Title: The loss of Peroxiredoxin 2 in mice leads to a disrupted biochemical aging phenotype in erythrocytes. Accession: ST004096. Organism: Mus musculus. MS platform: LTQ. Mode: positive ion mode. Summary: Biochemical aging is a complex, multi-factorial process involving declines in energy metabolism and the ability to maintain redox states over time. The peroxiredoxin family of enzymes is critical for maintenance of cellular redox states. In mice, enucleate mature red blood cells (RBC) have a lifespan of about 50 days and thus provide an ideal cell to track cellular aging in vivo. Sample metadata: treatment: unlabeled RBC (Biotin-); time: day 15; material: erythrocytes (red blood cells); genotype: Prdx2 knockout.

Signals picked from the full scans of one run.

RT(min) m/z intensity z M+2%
4.94 639.3 1.4e4 - -
4.94 511.2 1.3e4 - -
4.95 377.3 8.8e4 1 -
4.95 356.1 6.1e4 - -
4.95 591.4 6.0e4 - -
4.95 403.1 5.1e4 - -
4.95 402.3 3.9e4 - -
4.95 408.4 3.3e4 - -
4.95 361.2 2.8e4 - -
4.95 621.2 1.2e4 - -
4.96 826.1 3.7e4 - -
4.96 433.3 3.2e4 - -
4.96 630.2 3.0e4 1 -
4.96 425.7 2.6e4 - -
4.96 568.9 2.5e4 - -
4.96 635.4 2.4e4 - -
4.96 636.6 2.2e4 - -
4.96 805.4 2.2e4 - -
4.96 449.2 2.0e4 - -
4.96 424.2 2.0e4 - -
4.96 566.0 1.7e4 - -
4.96 116.2 1.7e4 - -
4.96 632.5 1.6e4 - -
4.96 508.1 1.2e4 - -
4.96 518.4 2.3e4 - -
4.96 473.5 1.2e4 - -
4.96 903.7 1.2e4 - -
4.97 346.0 8.4e4 - -
4.97 345.1 5.5e4 - -
4.97 351.2 4.1e4 - -
4.97 389.1 3.9e4 - -
4.97 388.1 2.5e4 - -
4.97 390.2 2.0e4 - -
4.97 835.3 1.7e4 - -
4.97 140.2 1.4e4 - -
4.97 674.3 1.3e4 - -
4.97 352.2 3.0e4 - -
4.97 328.3 2.3e4 - -
4.97 452.3 1.9e4 - -
4.97 806.7 1.4e4 - -
4.98 314.2 3.1e4 - -
4.98 706.3 1.3e4 - -
4.98 154.2 1.3e4 - -
4.98 113.2 1.3e4 - -
4.99 411.3 8.1e4 - -
4.99 606.2 6.6e4 1 -
4.99 576.2 3.6e4 - -
4.99 505.4 3.1e4 - -
4.99 628.3 1.6e4 1 -
4.99 117.2 1.3e4 - -
4.99 593.6 1.1e4 - -
5.00 370.3 2.8e4 - -
5.00 522.9 2.5e4 - -
5.00 525.1 2.1e4 - -
5.00 101.2 2.1e4 - -
5.00 439.2 1.1e4 - -
5.00 311.2 6.2e4 - -
5.00 329.3 4.6e4 - -
5.00 241.1 2.7e4 - -
5.00 500.2 2.6e4 - -
5.00 236.1 2.4e4 - -
5.00 521.4 1.6e4 - -
5.00 507.4 1.5e4 - -
5.01 333.3 4.3e4 - -
5.01 465.1 3.8e4 - -
5.01 327.2 3.3e4 - -
5.01 448.3 2.7e4 - -
5.01 676.4 2.1e4 - -
5.01 320.1 2.0e4 - -
5.01 138.2 1.6e4 - -
5.01 565.6 1.5e4 - -
5.01 482.2 1.5e4 - -
5.01 642.3 1.5e4 - -
5.01 369.3 1.4e4 - -
5.02 454.0 7.7e4 1 -
5.02 410.8 5.2e4 - -
5.02 447.3 5.1e4 - -
5.02 804.5 5.0e4 - -
5.02 561.4 4.9e4 - -
5.02 464.1 4.6e4 - -
5.02 445.3 4.6e4 - -
5.02 809.9 4.5e4 - -
5.02 428.1 3.9e4 - -
5.02 517.4 3.5e4 - -
5.02 463.3 3.1e4 - -
5.02 242.2 3.1e4 - -
5.02 466.1 2.9e4 - -
5.02 319.3 2.5e4 - -
5.02 430.4 2.1e4 - -
5.02 469.2 2.1e4 - -
5.02 449.3 1.9e4 - -
5.02 839.3 1.8e4 - -
5.02 808.7 1.7e4 - -
5.02 107.1 1.6e4 - -
5.02 414.3 1.5e4 - -
5.02 703.1 1.4e4 - -
5.02 485.2 1.3e4 - -
5.02 636.2 1.2e4 - -
5.02 550.4 1.1e4 - -
5.02 535.5 1.1e4 - -
5.02 694.9 1.0e4 - -
5.02 810.3 8.0e4 - -
5.02 827.7 6.4e4 - -
5.02 433.3 5.6e4 - -
5.02 805.1 5.2e4 1 -
5.02 104.2 4.7e4 - -
5.02 834.9 3.5e4 - -
5.02 437.2 3.2e4 - -
5.02 305.2 3.2e4 - -
5.02 375.2 3.2e4 - -
5.02 512.2 3.0e4 - -
5.02 524.0 2.3e4 - -
5.02 425.4 2.2e4 - -
5.02 132.3 1.7e4 - -
5.02 628.0 1.7e4 - -
5.02 122.3 1.6e4 - -
5.02 506.4 1.6e4 - -
5.02 494.4 1.6e4 - -
5.02 838.2 1.5e4 - -
5.02 493.4 1.4e4 - -
5.02 405.2 1.4e4 - -
5.02 622.9 1.4e4 - -
5.02 830.0 1.3e4 - -
5.02 495.2 1.3e4 - -
5.02 414.5 1.2e4 - -
5.02 462.3 1.2e4 - -
5.02 341.0 1.2e4 - -
5.02 673.3 1.2e4 - -
5.02 829.2 1.1e4 - -
5.03 432.2 3.6e4 - -
5.03 144.2 1.3e4 - -
5.03 530.3 1.1e4 - -
5.04 253.2 8.3e4 - -
5.04 247.3 7.6e4 - -
5.04 160.3 3.2e4 - -
5.04 340.2 2.5e4 - -
5.04 404.4 1.8e4 - -
5.04 672.3 1.7e4 - -
5.04 467.2 1.6e4 - -
5.04 833.1 1.1e4 - -
5.04 690.3 6.9e4 1 27
5.04 243.2 6.7e4 - -
5.04 334.2 3.3e4 - -
5.04 532.5 1.7e4 - -
5.04 596.5 1.2e4 - -
5.04 594.4 1.2e4 - -
5.05 570.5 2.8e4 - -
5.05 714.8 2.7e4 - -
5.05 611.9 1.7e4 - -
5.05 675.4 1.5e4 - -
5.06 272.3 8.8e4 - -
5.06 605.4 5.7e4 - -
5.06 600.3 5.3e4 1 -
5.06 556.2 5.1e4 1 -
5.06 326.4 5.0e4 - -
5.06 644.2 3.9e4 1 -
5.06 686.2 3.6e4 1 -
5.06 350.3 3.3e4 - -
5.06 285.2 2.8e4 - -
5.06 371.4 2.3e4 - -
5.06 688.2 2.3e4 - -
5.06 658.6 1.3e4 - -
5.06 647.4 1.2e4 - -
5.06 628.6 1.2e4 - -
5.06 322.2 4.5e4 - -
5.06 214.1 4.1e4 - -
5.06 384.2 3.9e4 - -
5.06 693.5 3.3e4 - -
5.06 281.2 3.2e4 - -
5.06 649.5 2.4e4 - -
5.06 238.2 2.3e4 - -
5.06 514.4 2.1e4 - -
5.06 665.4 1.8e4 - -
5.06 545.3 1.6e4 - -
5.06 666.6 1.5e4 - -
5.06 626.4 1.3e4 - -
5.06 708.3 1.3e4 - -
5.06 635.8 1.3e4 - -
5.06 828.2 1.2e4 - -
5.06 651.6 1.2e4 - -
5.06 622.2 1.1e4 - -
5.07 237.2 7.6e4 - -
5.07 263.1 4.2e4 - -
5.07 602.3 1.9e4 - -
5.07 807.7 1.8e4 - -
5.07 661.8 1.6e4 - -
5.07 630.8 1.3e4 - -
5.08 412.1 7.9e4 1 -
5.08 299.2 5.7e4 - -
5.08 194.4 3.0e4 - -
5.08 695.4 1.8e4 - -
5.09 448.3 8.1e4 - -
5.09 294.2 4.1e4 - -
5.09 853.1 3.9e4 - -
5.09 737.9 3.9e4 - -
5.09 287.1 2.8e4 - -
5.09 414.4 2.2e4 - -
5.09 739.8 2.2e4 - -
5.09 308.2 2.1e4 - -
5.09 696.6 1.8e4 - -
5.09 719.9 1.5e4 - -
5.09 716.1 8.6e4 1 -
5.09 830.9 4.7e4 - -
5.09 286.1 4.6e4 - -
5.09 528.3 3.3e4 - -
5.09 459.4 2.9e4 - -
5.09 563.5 2.3e4 - -
5.09 516.1 2.2e4 - -
5.09 517.1 2.1e4 - -
5.09 585.5 1.8e4 - -
5.09 483.1 1.7e4 - -
5.09 815.4 1.7e4 1 -
5.09 752.4 1.3e4 - -
5.09 126.2 1.2e4 - -
5.09 530.2 1.2e4 - -
5.09 524.1 1.1e4 - -
5.10 436.6 6.9e4 - -
5.10 415.1 6.6e4 - -
5.10 460.2 6.5e4 - -
5.10 854.7 6.3e4 - -
5.10 830.5 6.0e4 1 -
5.10 558.3 4.2e4 - -
5.10 453.2 4.1e4 - -
5.10 461.2 3.6e4 - -
5.10 412.8 2.5e4 - -
5.10 785.7 2.4e4 - -
5.10 620.4 2.4e4 1 -
5.10 519.4 2.2e4 - -
5.10 742.4 2.0e4 - -
5.10 513.3 2.0e4 - -
5.10 543.3 1.8e4 - -
5.10 707.7 1.8e4 - -
5.10 549.4 1.7e4 - -
5.10 452.0 1.3e4 - -
5.10 515.3 1.2e4 - -
5.10 450.2 4.8e4 - -
5.10 614.2 2.9e4 - -
5.10 353.1 2.5e4 - -
5.10 746.2 2.2e4 - -
5.10 575.7 1.9e4 - -
5.10 485.3 1.6e4 - -
5.10 736.7 1.3e4 - -
5.11 416.2 6.7e4 - -
5.11 335.2 3.4e4 - -
5.11 351.9 3.4e4 - -
5.11 566.1 1.6e4 - -
5.11 734.3 1.4e4 - -
5.11 369.2 1.4e4 - -
5.11 801.8 1.4e4 - -
5.12 423.3 8.3e4 - -
5.12 399.3 7.6e4 - -
5.12 422.2 7.6e4 - -
5.12 310.1 7.0e4 - -
5.12 421.2 6.2e4 - -
5.12 273.2 6.0e4 - -
5.12 332.1 3.5e4 - -
5.12 798.2 2.7e4 - -
5.12 736.0 1.6e4 - -
5.12 782.4 1.4e4 - -
5.12 703.4 1.4e4 - -
5.12 501.4 1.3e4 - -
5.12 622.6 1.2e4 - -
5.12 440.3 6.5e4 - -
5.12 414.4 3.8e4 - -
5.12 828.8 3.2e4 - -
5.12 458.4 3.0e4 - -
5.12 444.3 2.4e4 - -
5.12 704.6 2.3e4 - -
5.12 282.1 2.0e4 - -
5.12 523.5 1.6e4 - -
5.12 825.2 1.5e4 - -
5.12 618.5 1.4e4 - -
5.12 767.2 1.3e4 - -
5.12 711.1 1.3e4 - -
5.12 648.4 1.3e4 - -
5.12 491.5 1.2e4 - -
5.13 358.4 7.1e4 - -
5.13 391.1 6.6e4 - -
5.13 834.8 5.5e4 - -
5.13 860.1 4.1e4 1 -
5.13 470.3 3.2e4 - -
5.13 365.4 2.9e4 - -
5.13 664.4 2.7e4 - -
5.13 238.5 2.7e4 - -
5.13 312.3 2.6e4 - -
5.13 707.3 2.5e4 - -
5.13 296.2 2.1e4 - -
5.13 451.2 2.0e4 - -
5.13 564.6 1.8e4 - -
5.13 631.4 1.4e4 - -
5.13 520.3 1.3e4 - -
5.13 772.6 1.1e4 - -
5.13 751.6 1.1e4 - -
5.14 316.2 7.0e4 - -
5.14 679.4 6.5e4 - -
5.14 505.4 5.4e4 - -
5.14 748.4 3.9e4 - -
5.14 858.5 3.4e4 - -
5.14 658.4 3.2e4 1 -
5.14 221.2 2.9e4 - -
5.14 860.9 2.8e4 - -
5.14 452.3 2.6e4 - -
5.14 552.3 2.3e4 - -
5.14 521.3 2.0e4 - -
5.14 708.7 2.0e4 - -
5.14 650.5 1.9e4 - -
5.14 728.5 1.6e4 - -
5.14 580.2 1.5e4 - -
5.14 726.4 1.5e4 - -
5.14 340.1 1.4e4 - -
5.14 140.2 1.1e4 - -
5.14 367.3 7.3e4 - -
5.14 306.0 6.8e4 - -
5.14 678.9 5.3e4 1 -
5.14 363.1 5.2e4 - -
5.14 533.3 4.5e4 - -
5.14 272.1 4.3e4 - -
5.14 388.4 4.1e4 - -
5.14 331.2 4.0e4 - -
5.14 687.3 2.9e4 - -
5.14 904.0 2.8e4 - -
5.14 785.2 2.7e4 - -
5.14 619.5 2.4e4 - -
5.14 495.5 2.2e4 - -
5.14 587.3 2.2e4 - -
5.14 780.4 2.1e4 - -
5.14 852.7 2.0e4 - -
5.14 476.3 2.0e4 - -
5.14 609.4 1.8e4 - -
5.14 519.3 1.8e4 - -
5.14 635.4 1.7e4 - -
5.14 730.6 1.1e4 - -
5.15 244.2 7.8e4 - -
5.15 806.4 7.3e4 - -
5.15 330.1 6.7e4 - -
5.15 412.4 5.7e4 - -
5.15 387.3 5.4e4 - -
5.15 258.1 5.2e4 - -
5.15 313.2 4.6e4 - -
5.15 271.2 3.7e4 - -
5.15 314.4 3.6e4 - -
5.15 853.2 3.5e4 - -
5.15 829.3 3.5e4 - -
5.15 586.4 2.4e4 - -
5.15 591.4 2.1e4 - -
5.15 303.1 2.0e4 - -
5.15 444.1 1.8e4 - -
5.15 652.9 1.8e4 - -
5.15 644.0 1.8e4 - -
5.15 526.3 1.8e4 - -
5.15 579.2 1.7e4 - -
5.15 666.4 1.5e4 - -
5.15 583.4 1.1e4 - -
5.16 434.6 7.9e4 - -
5.16 364.1 7.1e4 - -
5.16 510.2 7.0e4 - -
5.16 477.9 6.9e4 - -
5.16 328.1 6.7e4 - -
5.16 436.2 5.4e4 - -
5.16 259.3 5.0e4 - -
5.16 718.4 4.1e4 1 -
5.16 637.8 3.4e4 - -
5.16 663.6 3.4e4 - -
5.16 504.5 3.2e4 - -
5.16 660.3 2.4e4 - -
5.16 516.1 2.2e4 - -
5.16 721.7 2.1e4 - -
5.16 238.1 2.0e4 - -
5.16 379.2 1.9e4 - -
5.16 540.1 1.9e4 - -
5.16 640.1 1.7e4 - -
5.16 712.9 1.6e4 - -
5.16 567.2 1.2e4 - -
5.16 473.3 1.2e4 - -
5.16 568.1 1.2e4 - -
5.16 460.5 1.1e4 - -
5.16 319.2 7.9e4 - -
5.16 541.4 7.1e4 - -
5.16 320.0 6.6e4 - -
5.16 676.9 6.5e4 1 -
5.16 287.9 6.4e4 - -
5.16 243.2 6.1e4 - -
5.16 292.2 6.0e4 - -
5.16 784.5 5.8e4 - -
5.16 793.6 5.6e4 - -
5.16 670.9 5.4e4 - -
5.16 535.6 5.3e4 - -
5.16 672.0 5.1e4 1 -
5.16 275.4 4.9e4 - -
5.16 289.1 4.9e4 - -
5.16 478.9 4.7e4 1 -
5.16 694.9 3.7e4 - -
5.16 616.4 3.1e4 - -
5.16 544.7 2.8e4 - -
5.16 486.3 2.6e4 - -
5.16 482.1 1.9e4 - -
5.16 667.3 1.7e4 - -
5.16 565.4 1.6e4 - -
5.16 509.0 1.3e4 - -
5.16 862.2 1.1e4 - -
